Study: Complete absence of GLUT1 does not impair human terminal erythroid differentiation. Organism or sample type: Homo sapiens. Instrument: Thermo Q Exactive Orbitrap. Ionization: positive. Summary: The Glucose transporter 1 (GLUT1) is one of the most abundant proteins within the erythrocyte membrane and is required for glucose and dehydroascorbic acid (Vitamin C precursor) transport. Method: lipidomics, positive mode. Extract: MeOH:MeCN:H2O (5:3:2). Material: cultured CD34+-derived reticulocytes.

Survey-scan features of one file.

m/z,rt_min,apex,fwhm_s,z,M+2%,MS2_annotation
482.324,1.54,1.8e5,4,-,-,
520.340,1.56,4.0e6,5,1,5,
502.293,1.56,2.4e6,7,1,-,
688.520,1.56,2.3e5,4,-,-,
258.279,1.58,1.7e6,5,1,-,
644.494,1.58,3.3e5,5,-,-,C32H70NO11+
400.342,1.61,5.2e6,4,1,-,C23H46NO4+
281.295,1.61,2.0e6,4,1,-,
450.357,1.61,6.5e5,4,1,-,C27H48NO4+
600.468,1.61,5.1e5,5,1,-,
478.293,1.61,3.3e5,5,1,-,
466.329,1.61,2.0e5,7,1,-,
314.341,1.61,1.9e5,4,-,-,
556.441,1.63,6.0e5,5,1,-,
382.271,1.63,2.1e5,14,1,-,
398.232,1.65,5.1e6,4,-,-,C24H32NO4+
456.285,1.65,1.7e6,4,-,-,
328.321,1.65,1.1e6,4,-,-,
512.415,1.65,7.3e5,5,1,-,
620.406,1.65,1.8e5,5,-,-,
284.331,1.67,9.6e5,5,1,-,
468.389,1.67,7.4e5,4,1,-,
528.308,1.67,3.5e5,8,1,-,
361.321,1.67,2.0e5,4,-,-,
496.339,1.69,2.0e7,4,1,5,C24H51NO7P+
426.357,1.69,1.0e7,4,1,-,C25H48NO4+
466.293,1.69,9.2e5,5,-,-,LPE 17:1; C22H44NO7P [M+H]+
518.321,1.69,7.5e5,4,1,-,LPC 16:0; C24H50NO7P [M+Na]+
546.355,1.69,5.2e5,5,1,-,LPC 20:3; C28H52NO7P [M+H]+
277.175,1.69,2.9e5,143,-,-,
570.457,1.69,2.1e5,13,-,-,
299.305,1.69,1.7e5,4,-,-,
326.378,1.71,5.2e6,5,1,2,
372.347,1.71,1.8e6,4,1,-,
402.357,1.71,6.9e5,5,-,-,
331.310,1.71,5.4e5,5,1,-,
424.363,1.71,5.2e5,5,1,-,
526.431,1.71,2.9e5,13,1,-,
363.310,1.74,3.4e5,5,-,-,
380.337,1.74,2.8e5,5,1,-,
706.451,1.74,2.0e5,10,1,-,
624.350,1.76,1.2e6,5,1,-,C29H55NO11P+
454.292,1.76,9.2e5,4,1,-,LPE 16:0; C21H44NO7P [M+H]+
526.314,1.76,7.0e5,5,1,-,
552.329,1.76,4.4e5,5,-,-,C26H51NO9P+
610.335,1.76,3.1e5,5,-,-,
242.284,1.76,3.0e5,7,-,-,
522.355,1.78,5.6e6,5,1,6,
475.297,1.78,2.0e6,4,1,-,
492.323,1.78,1.1e6,4,-,-,
533.350,1.78,1.0e6,4,-,-,C30H50N2O4P+
544.337,1.78,2.2e5,5,1,-,
530.324,1.80,1.1e6,7,1,-,LPE 22:4; C27H48NO7P [M+H]+
652.382,1.80,2.3e5,7,-,-,
398.363,1.80,2.3e5,8,-,-,
636.423,1.80,2.2e5,7,-,-,
480.308,1.82,1.2e6,8,1,5,
443.210,1.82,1.0e6,4,-,-,
482.360,1.82,6.2e5,4,-,-,C24H53NO6P+
480.344,1.82,6.2e5,7,1,-,
360.362,1.82,4.2e5,5,-,-,
580.361,1.82,2.0e5,7,-,-,
747.478,1.82,1.9e5,5,1,-,
510.355,1.84,1.7e6,7,1,5,
650.439,1.84,1.2e6,4,1,-,
482.405,1.84,3.2e5,13,-,-,C25H56NO7+
463.130,1.84,2.0e5,7,-,-,
297.082,1.84,1.8e5,5,-,-,
690.457,1.87,4.9e5,5,1,-,
438.379,1.87,3.2e5,14,1,-,
716.551,1.87,1.9e5,5,-,-,
731.484,1.87,1.8e5,4,1,-,
508.376,1.89,3.3e5,5,-,-,
672.525,1.89,2.3e5,5,-,-,
608.392,1.89,2.2e5,4,-,-,
371.101,1.91,3.2e5,9,1,-,
628.499,1.91,3.1e5,5,-,-,
428.373,1.93,5.1e6,5,-,-,
695.546,1.93,2.2e6,4,-,-,
309.326,1.93,1.7e6,5,1,-,
327.300,1.93,9.3e5,4,-,-,C19H39N2O2+
584.473,1.93,4.1e5,5,1,-,
494.360,1.93,2.1e5,5,-,-,
399.369,1.95,6.0e5,5,-,-,
540.446,1.95,5.0e5,5,1,-,
286.310,1.95,3.2e5,6,-,-,C18H40NO+
270.315,1.95,2.1e5,5,-,-,
312.362,1.98,2.7e5,6,-,-,
524.370,2.00,1.2e8,4,1,6,
546.352,2.00,4.3e6,4,1,-,C26H54NNaO7P+
582.423,2.00,3.1e6,4,1,-,
561.360,2.00,1.6e6,4,-,-,
430.389,2.00,8.2e5,4,-,-,
496.420,2.00,5.1e5,6,1,-,
359.341,2.00,4.0e5,5,-,-,
622.407,2.00,3.5e5,5,-,-,C31H61NO9P+
631.331,2.00,2.6e5,5,-,-,
184.073,2.00,2.3e5,9,-,-,
606.360,2.00,2.1e5,4,-,-,
455.395,2.00,1.9e5,4,-,-,
532.340,2.00,1.8e5,5,1,-,LPE 22:3; C27H50NO7P [M+H]+
808.568,2.02,9.2e5,4,1,-,
452.394,2.02,4.6e5,6,1,-,
259.169,2.02,3.1e5,5,-,-,
674.462,2.04,2.4e7,4,1,11,
715.488,2.04,9.7e6,4,1,12,C41H67N2O8+
256.263,2.04,1.5e6,9,1,-,
695.391,2.04,1.5e6,4,-,-,
482.324,2.04,1.0e6,5,-,-,
267.122,2.04,9.7e5,4,-,-,
323.185,2.04,9.1e5,4,-,-,
580.360,2.04,6.1e5,5,-,-,
509.362,2.04,3.8e5,4,-,-,
550.386,2.04,2.7e5,8,1,-,
408.368,2.04,2.6e5,5,-,-,
219.174,2.04,2.2e5,6,-,-,
391.341,2.04,1.8e5,5,-,-,
412.389,2.06,1.2e6,6,1,4,
354.336,2.06,5.4e5,8,1,-,C22H44NO2+
336.326,2.06,3.8e5,6,1,-,
431.068,2.08,1.9e5,8,-,-,
554.176,2.10,5.9e5,5,1,-,
371.101,2.10,5.6e5,5,1,-,
678.470,2.10,4.4e5,9,1,-,C35H69NO9P+
430.271,2.10,3.2e5,5,1,-,
429.273,2.10,1.8e5,5,-,-,
488.324,2.10,1.8e5,5,-,-,
393.347,2.10,1.7e5,4,-,-,
538.387,2.13,5.5e5,7,1,-,LPC 19:0; C27H56NO7P [M+H]+
529.473,2.15,1.2e6,4,-,-,C34H61N2O2+
355.332,2.21,6.6e5,5,-,-,
878.611,2.21,2.1e5,9,1,15,
836.600,2.23,2.4e6,5,1,-,
594.413,2.23,5.9e5,5,1,-,C30H60NO8P [M+H]+
427.401,2.23,4.3e5,5,-,-,
363.253,2.23,2.5e5,7,1,-,
369.347,2.23,2.1e5,4,-,-,C22H45N2O2+
858.583,2.23,1.7e5,8,1,-,
340.394,2.26,3.0e5,5,-,-,
552.402,2.26,2.9e5,5,-,-,LPC 20:0; C28H58NO7P [M+H]+
444.380,2.28,1.9e5,5,-,-,
834.584,2.28,1.9e5,10,-,-,
298.310,2.28,1.8e5,4,-,-,
790.558,2.30,1.2e6,7,1,14,
284.295,2.32,1.6e6,7,1,-,
628.194,2.32,7.3e5,5,1,36,
816.574,2.32,5.4e5,8,1,-,
401.341,2.34,8.0e6,4,1,-,
367.336,2.34,3.0e6,5,1,-,
385.346,2.34,8.6e5,5,1,-,
788.543,2.34,2.7e5,9,1,-,C42H79NO10P+
381.297,2.37,3.1e5,5,-,-,
519.343,2.37,1.8e5,7,1,-,
622.444,2.39,7.1e5,5,1,-,PC 24:0; C32H64NO8P [M+H]+
458.302,2.39,2.0e5,5,1,-,
149.023,2.41,8.7e5,14,-,-,
648.459,2.41,2.1e5,5,1,-,PC 26:1; C34H66NO8P [M+H]+
391.284,2.45,3.3e7,5,1,4,
449.337,2.45,8.1e6,5,1,4,
149.023,2.45,7.1e6,4,1,-,
413.266,2.45,4.4e6,5,1,-,
279.159,2.45,3.4e6,5,1,-,
191.070,2.45,3.0e6,5,1,-,C11H11O3+
209.081,2.45,3.0e6,5,1,-,
478.389,2.45,1.8e6,5,1,5,
167.034,2.45,1.6e6,5,1,-,
429.240,2.45,1.4e6,5,1,7,
436.342,2.45,7.8e5,5,1,-,
251.127,2.45,4.5e5,5,-,-,C14H19O4+
492.404,2.45,3.7e5,6,1,-,
463.377,2.45,2.9e5,5,-,-,
261.148,2.45,2.8e5,5,1,-,C16H21O3+
371.315,2.47,3.7e6,5,1,-,Di(2-ethylhexyl) adipate; C22H42O4 [M+H]+
818.589,2.47,1.9e6,6,1,16,
368.425,2.47,1.1e6,6,1,-,
774.563,2.47,8.9e5,8,1,-,
383.330,2.47,7.3e5,5,1,-,
367.336,2.47,5.4e5,5,-,-,
636.459,2.47,3.7e5,5,1,-,PC 25:0; C33H66NO8P [M+H]+
259.190,2.47,3.6e5,4,-,-,
388.342,2.47,3.2e5,4,-,-,C22H46NO4+
429.368,2.47,3.1e5,4,-,-,
966.629,2.47,2.1e5,8,1,26,
702.212,2.50,9.4e5,5,1,50,
950.634,2.50,8.9e5,5,1,-,
991.660,2.50,5.6e5,5,1,-,
772.547,2.50,5.6e5,8,1,-,
312.326,2.50,2.6e5,7,1,-,
648.515,2.52,4.9e5,4,-,-,
673.527,2.56,1.6e6,4,1,-,SM 32:2;O2; C37H73N2O6P [M+H]+
856.511,2.56,1.4e6,4,1,-,
396.394,2.56,1.8e5,4,-,-,
338.341,2.58,5.0e6,4,1,-,FA 22:1 amide; C22H43NO [M+H]+
832.511,2.58,1.2e6,5,1,-,PS 40:8; C46H74NO10P [M+H]+
1007.663,2.58,4.4e5,5,-,-,
132.138,2.60,2.5e6,74,-,-,
488.394,2.60,4.3e5,4,-,-,
419.315,2.63,3.0e6,6,1,4,C26H43O4+
441.297,2.63,2.6e5,6,1,-,
858.523,2.63,2.2e5,9,-,-,
